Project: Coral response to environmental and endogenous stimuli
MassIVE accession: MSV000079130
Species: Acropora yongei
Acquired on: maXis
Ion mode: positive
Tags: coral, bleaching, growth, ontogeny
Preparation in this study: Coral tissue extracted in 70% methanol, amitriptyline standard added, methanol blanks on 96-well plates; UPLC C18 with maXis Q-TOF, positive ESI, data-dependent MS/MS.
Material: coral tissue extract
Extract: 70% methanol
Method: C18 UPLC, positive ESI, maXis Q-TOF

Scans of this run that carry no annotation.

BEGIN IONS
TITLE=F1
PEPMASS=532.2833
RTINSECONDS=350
109.106 60
153.000 62
164.115 75
211.211 81
259.209 100
276.119 71
315.056 62
331.873 62
341.003 68
361.920 66
397.863 69
400.328 67
405.489 73
426.497 78
429.961 68
432.842 73
443.485 62
448.385 61
453.016 62
455.242 61
464.019 64
499.495 69
END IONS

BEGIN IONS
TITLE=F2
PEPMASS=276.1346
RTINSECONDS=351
93.075 22
101.952 22
112.992 30
128.024 20
131.003 100
131.023 21
134.944 46
136.991 22
149.011 30
154.941 33
156.040 60
162.952 34
184.075 27
185.128 20
186.920 38
192.955 30
194.936 32
221.037 24
222.920 22
233.049 21
236.966 24
240.105 41
END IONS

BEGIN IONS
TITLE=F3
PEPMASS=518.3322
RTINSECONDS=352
104.109 26
110.981 19
146.980 14
163.147 16
184.074 100
222.997 15
258.102 15
263.240 13
270.035 15
286.317 19
300.919 15
336.147 17
357.172 18
374.875 16
384.867 20
409.832 13
432.829 13
444.860 15
457.176 15
457.213 20
458.232 27
465.868 17
END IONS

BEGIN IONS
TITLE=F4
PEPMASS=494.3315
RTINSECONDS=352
104.108 48
124.999 17
184.076 100
186.077 16
220.975 19
258.902 22
276.830 20
311.265 39
313.369 18
329.019 18
330.837 18
332.392 25
333.390 18
337.352 20
366.351 19
378.835 17
392.889 18
396.875 23
419.058 21
431.108 17
434.823 20
450.824 21
END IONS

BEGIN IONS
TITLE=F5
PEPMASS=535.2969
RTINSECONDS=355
104.107 100
104.913 59
123.116 46
132.107 85
178.106 71
251.129 67
255.068 55
277.139 49
302.883 59
310.895 49
364.210 57
368.205 59
386.779 76
389.846 66
390.839 76
400.834 48
422.860 50
428.856 63
433.955 67
458.876 55
488.803 73
533.276 49
END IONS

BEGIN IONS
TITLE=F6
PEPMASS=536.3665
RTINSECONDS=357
95.015 2
104.109 53
105.111 2
107.968 2
132.104 30
133.103 3
135.079 3
178.113 2
223.069 2
249.043 2
287.913 2
318.346 2
335.866 2
341.422 2
361.273 2
406.207 2
424.174 2
455.315 2
471.876 2
492.363 2
534.827 2
536.359 100
END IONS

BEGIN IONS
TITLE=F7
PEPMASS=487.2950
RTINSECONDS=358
185.050 72
274.887 72
312.884 82
315.218 72
332.897 78
335.866 93
341.172 72
348.407 97
351.206 90
355.069 97
356.034 82
364.963 81
368.862 75
373.840 100
374.052 76
377.296 72
392.862 82
398.856 75
406.841 78
429.290 90
440.469 73
448.466 78
END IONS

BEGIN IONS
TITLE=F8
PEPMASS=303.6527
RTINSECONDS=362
104.108 71
107.092 14
112.993 57
119.085 19
125.002 50
131.003 16
136.936 32
139.030 25
152.956 15
158.034 21
162.946 31
166.064 26
167.046 20
178.043 16
180.959 23
181.028 60
184.074 98
192.961 19
205.095 15
210.971 29
240.101 100
297.066 15
END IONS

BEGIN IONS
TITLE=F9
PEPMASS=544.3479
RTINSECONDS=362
125.005 7
169.990 9
184.074 100
185.075 19
186.991 7
290.081 8
329.167 7
337.279 8
339.974 11
361.266 8
384.278 9
386.470 9
395.485 7
397.486 7
402.829 8
405.357 8
418.016 7
433.488 8
442.471 7
446.083 8
451.484 9
479.959 8
END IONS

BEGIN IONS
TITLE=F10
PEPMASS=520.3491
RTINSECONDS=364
104.108 20
105.115 5
166.063 7
184.074 100
184.103 5
185.077 6
185.226 6
201.169 5
258.108 13
328.384 9
337.289 10
340.933 6
350.386 6
351.385 6
366.797 6
399.826 5
413.892 5
415.083 5
436.834 11
453.969 5
475.101 5
499.833 5
END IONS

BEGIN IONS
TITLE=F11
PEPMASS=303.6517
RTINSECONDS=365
104.109 100
109.002 21
112.992 42
121.023 21
124.998 39
136.934 28
149.039 25
162.949 34
169.052 24
180.959 49
184.076 84
192.963 28
204.972 24
210.970 26
212.237 71
222.881 23
240.040 23
240.101 21
241.114 22
260.910 21
262.057 21
269.917 21
END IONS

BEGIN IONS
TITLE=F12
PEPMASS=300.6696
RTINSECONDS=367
104.110 65
105.007 42
112.992 62
132.103 100
139.007 43
143.033 40
160.063 39
162.948 66
180.952 67
184.072 45
184.106 40
186.999 46
189.048 45
197.051 39
214.932 58
233.915 46
236.932 39
240.027 47
260.913 75
276.122 45
292.159 42
298.918 41
END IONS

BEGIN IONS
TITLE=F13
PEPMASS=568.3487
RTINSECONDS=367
104.109 31
105.113 3
109.108 3
117.073 4
125.000 5
125.100 3
179.112 3
181.030 3
184.074 100
185.077 11
186.085 3
247.167 3
258.106 5
349.154 3
385.279 4
387.292 9
404.832 3
450.820 4
507.241 4
550.325 4
551.330 4
568.341 10
END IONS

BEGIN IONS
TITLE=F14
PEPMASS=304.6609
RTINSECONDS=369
95.085 16
104.111 26
109.102 18
121.025 18
125.003 59
132.036 17
136.931 24
166.063 34
180.951 16
181.025 39
184.076 68
195.970 16
210.091 17
210.972 29
211.972 16
239.094 19
240.102 100
241.106 32
246.055 16
246.980 17
251.095 45
268.148 18
END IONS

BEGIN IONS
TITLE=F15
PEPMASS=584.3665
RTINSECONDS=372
189.048 11
274.963 11
308.865 11
365.137 8
367.188 10
382.882 7
392.853 12
406.086 11
416.789 10
420.844 11
425.273 11
452.816 10
474.828 9
481.266 13
491.388 8
522.799 9
525.279 100
526.280 54
527.289 18
530.261 8
544.358 8
562.372 10
END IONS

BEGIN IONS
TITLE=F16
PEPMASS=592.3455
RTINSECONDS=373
104.107 42
105.114 17
133.090 15
146.984 19
173.021 15
195.007 16
209.009 15
319.226 16
331.217 16
387.298 19
409.277 24
448.183 17
464.889 15
480.234 16
489.235 37
491.247 15
502.845 15
507.250 45
533.264 100
534.259 51
535.253 19
535.295 18
END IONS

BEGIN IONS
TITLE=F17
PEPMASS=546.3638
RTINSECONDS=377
102.022 13
104.109 35
105.106 13
125.002 11
131.098 13
133.100 12
147.986 12
173.131 12
184.074 100
203.144 11
205.186 12
241.172 17
255.055 11
308.838 11
337.111 14
340.295 23
362.264 11
363.284 15
395.485 11
447.273 16
458.296 11
485.265 17
END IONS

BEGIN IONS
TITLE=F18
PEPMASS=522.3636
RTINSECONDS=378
55.890 4
125.000 17
162.115 4
184.075 100
185.078 14
187.109 4
236.146 8
311.245 4
350.871 4
356.913 5
357.974 3
365.849 4
378.867 4
390.833 4
402.813 4
417.060 5
419.343 4
421.849 4
435.213 6
453.240 4
477.303 4
502.787 4
END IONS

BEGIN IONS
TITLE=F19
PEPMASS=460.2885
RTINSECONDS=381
120.968 17
136.932 8
146.001 5
161.955 5
176.994 78
177.995 5
188.922 6
194.963 5
195.008 6
210.967 9
228.977 8
247.018 5
266.285 11
267.282 6
284.302 5
290.924 5
337.271 20
368.243 9
399.225 7
417.238 100
418.242 25
433.206 6
END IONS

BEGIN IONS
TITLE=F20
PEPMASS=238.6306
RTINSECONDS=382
96.937 7
97.067 7
118.922 52
122.915 7
136.933 100
154.943 33
155.951 8
162.946 14
167.086 8
170.964 7
172.954 17
174.946 16
175.958 12
176.962 8
179.027 7
181.164 7
187.947 10
192.956 12
194.966 10
214.987 7
229.011 7
232.985 8
END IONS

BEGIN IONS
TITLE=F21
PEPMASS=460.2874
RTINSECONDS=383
120.968 10
146.000 16
176.994 100
177.997 6
192.956 5
195.003 20
210.966 6
228.977 5
266.286 10
272.921 5
282.080 5
290.935 5
295.195 5
308.950 5
337.268 19
353.174 5
399.225 16
400.241 8
417.239 77
418.241 25
419.239 6
433.204 9
END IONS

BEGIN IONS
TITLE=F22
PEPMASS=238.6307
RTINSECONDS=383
97.971 9
105.072 13
107.091 9
118.923 92
134.986 12
136.932 100
140.982 13
144.944 13
154.943 50
154.969 10
160.931 16
164.958 10
168.969 11
172.954 11
174.950 18
175.954 16
176.962 12
180.973 10
183.908 10
194.944 12
200.928 17
201.130 10
END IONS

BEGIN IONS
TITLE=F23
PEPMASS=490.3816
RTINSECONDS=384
104.109 100
105.072 3
105.112 9
111.046 3
132.104 49
133.104 5
178.102 3
230.927 3
252.146 3
260.930 3
272.957 3
313.277 3
323.952 3
365.137 3
382.696 3
387.149 3
387.848 3
392.022 3
393.825 3
413.305 3
446.192 3
488.310 3
END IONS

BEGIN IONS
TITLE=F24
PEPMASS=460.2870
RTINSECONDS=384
120.968 24
175.034 15
176.998 45
177.996 13
195.005 15
198.079 14
237.110 14
256.121 16
261.902 14
327.883 20
337.279 28
341.668 13
382.859 17
393.292 12
397.133 13
399.222 19
403.200 14
412.024 18
417.238 100
418.230 15
419.319 21
457.356 18
END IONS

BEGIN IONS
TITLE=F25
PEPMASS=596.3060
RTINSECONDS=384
104.125 6
120.969 19
135.114 6
146.983 25
161.132 11
161.996 8
181.124 6
184.075 6
203.180 6
207.999 100
210.005 12
389.307 50
390.308 10
391.462 6
411.294 11
434.827 8
454.797 6
508.222 6
509.264 18
533.686 6
535.279 22
536.280 12
END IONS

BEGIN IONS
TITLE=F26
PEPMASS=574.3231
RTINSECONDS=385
93.078 4
98.989 4
107.087 7
117.071 4
119.087 3
129.055 3
131.087 4
133.086 4
135.119 6
161.131 4
173.022 6
175.150 5
184.075 100
185.078 13
186.081 5
297.265 4
315.259 4
389.306 81
390.309 25
391.331 3
402.302 5
554.357 4
END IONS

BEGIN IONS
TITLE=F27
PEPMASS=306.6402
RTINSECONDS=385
127.010 22
136.932 100
141.055 21
153.022 20
174.952 24
184.074 78
192.957 48
193.056 21
195.971 19
198.967 19
225.068 20
240.043 22
240.100 26
247.040 19
251.063 21
253.096 20
253.122 19
260.911 25
265.194 24
269.911 21
276.179 19
298.016 25
END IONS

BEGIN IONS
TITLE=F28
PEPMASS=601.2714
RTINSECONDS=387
133.088 21
140.147 13
140.918 16
198.976 15
207.998 17
271.165 16
286.975 20
302.132 16
306.161 20
391.206 12
392.786 15
423.142 12
436.277 15
441.195 17
465.078 18
494.326 18
505.343 12
507.237 13
537.126 16
546.818 12
599.154 20
601.264 100
END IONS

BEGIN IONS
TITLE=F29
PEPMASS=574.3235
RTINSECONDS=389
91.059 12
104.108 21
105.072 24
106.053 20
120.090 11
155.012 22
171.111 12
173.022 37
175.151 14
184.074 61
203.181 17
217.202 11
297.258 17
315.271 30
315.310 11
319.355 13
371.293 20
389.305 100
390.310 21
402.297 24
554.361 24
555.383 12
END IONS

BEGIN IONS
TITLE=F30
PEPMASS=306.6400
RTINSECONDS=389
106.052 26
112.993 24
118.920 23
135.120 26
136.932 100
154.944 25
167.109 15
184.073 39
184.979 15
192.956 79
195.925 16
210.969 46
223.175 15
224.921 16
225.067 17
228.979 25
237.110 15
247.106 19
250.908 15
252.089 19
281.893 16
289.147 16
END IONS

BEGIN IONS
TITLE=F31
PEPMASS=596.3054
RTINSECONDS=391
98.986 11
120.968 12
133.097 13
155.020 11
161.992 13
176.797 10
177.054 11
195.004 15
200.949 12
202.037 12
207.998 59
389.309 20
429.299 11
430.299 12
451.420 10
478.835 15
491.257 16
492.269 19
494.246 11
509.263 100
510.266 35
535.291 10
END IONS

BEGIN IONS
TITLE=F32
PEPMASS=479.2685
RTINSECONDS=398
104.109 16
189.012 8
201.006 9
225.053 8
231.932 9
257.195 9
274.900 10
275.121 9
299.188 11
303.264 10
312.922 9
315.164 10
326.910 8
339.292 8
343.322 11
359.376 10
381.105 11
382.026 11
392.889 8
395.904 11
405.161 11
479.261 100
END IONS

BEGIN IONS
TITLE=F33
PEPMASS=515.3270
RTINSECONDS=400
123.045 6
125.002 5
128.951 6
135.002 6
161.017 6
171.117 7
185.041 5
232.927 5
328.221 5
351.370 6
355.778 5
360.833 7
392.904 6
406.780 7
414.001 7
420.146 6
424.809 5
450.925 5
451.919 5
459.287 7
471.183 6
515.320 100
END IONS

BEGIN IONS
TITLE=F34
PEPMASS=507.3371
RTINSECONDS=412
110.025 64
166.097 59
219.944 60
257.154 69
312.915 70
334.864 67
336.143 59
342.887 74
351.840 71
354.852 63
356.935 70
357.850 77
364.225 82
366.149 70
404.791 78
409.329 79
428.855 62
440.159 100
456.326 78
467.188 90
481.757 95
487.149 62
END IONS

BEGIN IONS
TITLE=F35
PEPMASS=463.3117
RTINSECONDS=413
136.940 71
194.935 69
241.856 46
244.958 60
265.175 91
274.937 71
283.952 100
311.256 93
314.201 77
314.858 53
334.871 49
336.862 59
337.166 64
383.112 49
384.867 49
389.386 83
401.173 47
409.873 47
423.215 53
429.845 76
444.173 67
457.742 76
END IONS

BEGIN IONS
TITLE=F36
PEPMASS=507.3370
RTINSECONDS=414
201.955 76
212.993 79
236.969 72
291.864 68
296.859 64
309.205 69
311.902 81
325.234 65
325.907 86
337.023 85
344.868 79
349.132 88
353.062 64
358.908 85
367.327 81
385.852 100
400.870 62
406.801 65
411.163 71
422.863 85
440.878 64
464.207 62
END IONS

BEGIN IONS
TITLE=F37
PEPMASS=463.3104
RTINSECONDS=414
134.104 77
148.997 94
236.936 63
243.119 80
255.873 73
256.911 87
268.298 100
286.965 93
298.909 61
299.925 75
317.062 63
342.839 65
353.867 61
375.867 62
377.199 77
384.848 61
395.212 68
402.912 77
407.198 77
445.276 80
455.811 82
461.326 69
END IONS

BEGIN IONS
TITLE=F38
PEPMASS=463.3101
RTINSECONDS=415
98.994 7
125.133 7
138.028 6
155.010 12
254.871 6
279.872 7
294.317 100
295.322 12
297.277 5
312.326 35
324.225 6
347.193 6
383.138 5
389.889 6
392.290 11
393.374 5
395.089 5
397.189 5
427.871 5
448.313 7
457.679 5
461.233 5
END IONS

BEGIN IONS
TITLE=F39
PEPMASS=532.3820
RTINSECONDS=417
104.107 27
105.111 9
134.995 9
146.980 9
148.985 8
153.003 8
218.979 16
222.988 7
226.997 9
236.935 8
346.908 8
392.041 8
392.790 7
449.106 8
471.304 9
472.809 9
473.301 100
474.304 18
475.361 8
480.251 8
486.266 8
506.305 12
END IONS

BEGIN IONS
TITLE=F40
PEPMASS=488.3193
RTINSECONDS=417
118.920 6
120.967 21
145.999 17
176.993 84
179.001 8
192.952 8
213.022 7
276.890 5
309.856 5
336.001 5
346.956 6
365.303 14
366.313 6
410.062 7
419.175 7
427.255 15
427.521 5
428.259 8
431.253 7
445.268 100
446.277 34
447.278 9
END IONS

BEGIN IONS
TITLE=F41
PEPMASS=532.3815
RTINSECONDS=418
104.108 28
105.111 13
146.986 8
176.036 9
179.001 7
220.139 7
240.993 7
262.924 11
341.039 7
341.182 7
344.831 8
364.157 7
401.061 7
409.168 7
417.291 7
473.186 7
473.301 100
474.304 19
475.303 12
480.892 8
489.233 9
502.015 8
END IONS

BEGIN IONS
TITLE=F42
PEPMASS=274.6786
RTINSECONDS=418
99.990 19
104.109 31
109.106 19
118.922 37
136.934 100
154.942 100
162.948 25
170.959 31
172.955 28
174.948 31
175.955 34
176.961 22
180.963 19
180.982 20
190.916 19
214.917 19
216.891 23
221.929 29
224.891 26
227.967 22
230.930 20
235.956 24
END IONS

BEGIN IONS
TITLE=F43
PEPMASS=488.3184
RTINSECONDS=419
120.969 36
158.978 14
174.950 14
176.995 40
177.996 14
195.006 24
212.996 19
274.722 14
289.171 14
312.908 16
352.935 18
371.301 14
383.167 14
396.832 15
403.268 14
405.798 14
410.454 14
419.193 15
427.241 15
443.226 15
445.267 100
446.267 23
END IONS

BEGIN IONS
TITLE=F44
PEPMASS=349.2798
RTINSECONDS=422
93.071 11
109.067 14
118.923 9
123.085 16
147.118 9
157.071 8
161.100 9
165.129 8
177.134 9
179.143 100
180.147 27
193.159 15
233.906 8
236.905 9
255.883 9
267.005 9
269.924 8
275.121 8
284.848 8
287.207 9
297.919 10
300.908 9
END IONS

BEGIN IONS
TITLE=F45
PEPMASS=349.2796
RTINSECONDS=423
99.081 11
109.068 21
123.082 63
124.087 11
135.083 13
136.026 13
137.103 13
145.114 12
149.097 12
161.130 11
175.155 11
179.143 100
180.148 16
194.169 15
209.159 13
220.880 12
249.043 11
263.118 12
275.198 12
283.151 18
293.213 25
349.277 22
END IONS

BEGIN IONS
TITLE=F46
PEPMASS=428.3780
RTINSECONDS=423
127.037 56
195.027 61
221.132 58
226.952 57
231.057 43
311.293 100
313.200 58
314.858 50
324.974 55
340.165 46
350.837 54
351.840 63
354.327 47
356.300 62
364.856 62
366.843 52
369.305 48
370.898 57
371.918 61
390.246 58
413.252 52
428.373 55
END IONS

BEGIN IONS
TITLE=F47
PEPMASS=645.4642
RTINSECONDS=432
104.107 100
132.103 39
178.113 28
270.830 18
284.948 19
302.135 25
315.165 33
329.936 24
341.208 17
345.711 25
410.832 18
436.875 21
440.472 17
456.767 25
460.825 20
461.766 20
513.937 24
516.819 17
519.823 21
542.748 18
582.781 20
643.418 31
END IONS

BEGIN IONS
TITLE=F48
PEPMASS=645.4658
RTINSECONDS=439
104.108 100
132.103 91
135.005 34
140.144 32
184.071 24
252.145 27
271.109 21
333.230 31
383.205 21
391.198 33
396.898 25
410.860 22
437.320 29
450.853 28
464.940 27
503.800 21
547.143 22
580.761 26
608.798 21
642.283 24
643.418 27
643.908 21
END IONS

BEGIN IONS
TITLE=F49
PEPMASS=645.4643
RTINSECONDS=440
104.109 44
132.106 34
209.971 11
233.094 15
244.967 13
342.842 13
373.220 11
376.217 16
381.089 15
392.861 15
420.191 10
441.831 13
476.034 11
494.777 16
496.758 10
500.202 15
529.199 14
568.135 15
581.773 17
591.767 13
604.167 17
645.456 100
END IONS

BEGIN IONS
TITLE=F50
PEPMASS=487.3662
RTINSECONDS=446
102.949 66
115.958 61
123.052 79
193.080 69
214.926 72
235.131 59
247.910 100
279.912 76
292.064 75
297.126 68
336.800 86
338.823 99
345.127 70
360.837 76
365.137 80
369.207 63
376.820 73
383.837 80
410.848 65
419.171 62
424.198 65
440.938 72
END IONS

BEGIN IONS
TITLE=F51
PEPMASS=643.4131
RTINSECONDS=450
104.109 3
110.979 4
175.039 4
189.042 4
193.056 5
225.163 4
311.161 3
325.201 10
340.918 3
341.137 4
341.180 100
342.181 27
343.189 3
343.237 3
344.181 5
347.193 4
359.191 11
360.187 4
464.361 3
483.344 3
488.802 3
641.326 3
END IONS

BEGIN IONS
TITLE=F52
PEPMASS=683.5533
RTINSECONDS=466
318.126 11
331.221 12
341.208 10
345.327 11
353.266 100
354.270 37
355.268 12
390.844 11
428.814 14
474.859 11
480.840 14
514.542 16
525.260 15
549.171 13
559.799 13
560.812 11
570.192 14
609.275 12
619.134 11
620.150 13
623.132 13
623.435 14
END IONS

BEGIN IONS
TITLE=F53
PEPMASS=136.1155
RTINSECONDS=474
104.050 18
106.066 32
108.082 22
116.931 13
119.073 14
120.083 27
121.090 100
122.091 12
122.150 9
124.969 9
134.098 63
END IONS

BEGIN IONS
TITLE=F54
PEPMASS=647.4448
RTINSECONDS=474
147.118 14
171.118 17
234.144 16
277.208 17
291.133 17
343.195 100
344.200 52
345.112 15
345.213 19
346.982 17
354.166 25
362.216 15
365.145 13
379.292 20
384.153 13
385.172 16
385.211 16
498.290 18
540.813 15
543.867 16
586.830 15
605.102 15
END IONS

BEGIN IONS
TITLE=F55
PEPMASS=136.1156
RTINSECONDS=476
106.066 45
111.065 20
116.926 14
118.063 14
120.082 40
121.091 100
122.083 12
122.098 15
132.082 13
134.095 29
136.115 26
END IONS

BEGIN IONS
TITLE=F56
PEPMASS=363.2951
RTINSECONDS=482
105.075 6
109.067 8
122.113 6
123.082 12
135.080 11
135.119 8
147.113 5
156.100 7
158.967 6
179.145 100
180.147 6
188.130 7
193.159 14
194.164 6
195.166 6
201.161 8
240.058 6
252.883 6
270.880 6
284.261 7
331.263 10
363.294 14
END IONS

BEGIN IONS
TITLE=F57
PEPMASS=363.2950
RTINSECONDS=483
95.086 8
97.069 7
109.067 13
109.104 7
119.086 8
121.099 11
123.082 65
123.120 16
133.102 7
135.083 12
137.104 7
137.137 7
149.102 7
159.116 9
179.144 100
180.148 25
193.157 13
252.892 7
257.189 11
307.227 25
331.263 11
363.293 15
END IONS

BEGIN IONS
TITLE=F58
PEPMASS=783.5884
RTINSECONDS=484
146.976 7
217.055 8
226.956 7
233.913 9
333.954 8
356.894 6
356.921 8
384.189 8
385.275 14
403.180 9
403.283 100
403.361 8
404.286 41
405.291 9
421.241 6
449.229 8
468.863 6
483.156 7
488.860 8
612.763 10
671.200 8
681.645 10
END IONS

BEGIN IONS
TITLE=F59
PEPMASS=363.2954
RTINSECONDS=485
93.073 12
105.068 17
107.088 13
119.086 12
123.083 100
135.082 12
137.102 24
147.116 15
148.114 12
149.138 12
167.142 13
178.128 13
179.143 79
188.919 12
191.152 16
203.124 13
275.204 12
303.271 12
306.969 12
307.226 22
331.264 22
363.291 32
END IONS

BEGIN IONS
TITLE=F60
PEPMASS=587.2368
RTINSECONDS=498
244.977 49
255.160 32
257.253 31
277.116 32
328.878 44
330.078 39
433.132 39
455.213 34
456.230 31
465.362 36
475.831 32
482.216 47
483.214 32
484.221 31
505.178 32
511.208 38
512.090 32
527.208 100
527.260 37
528.212 63
543.233 58
544.243 46
END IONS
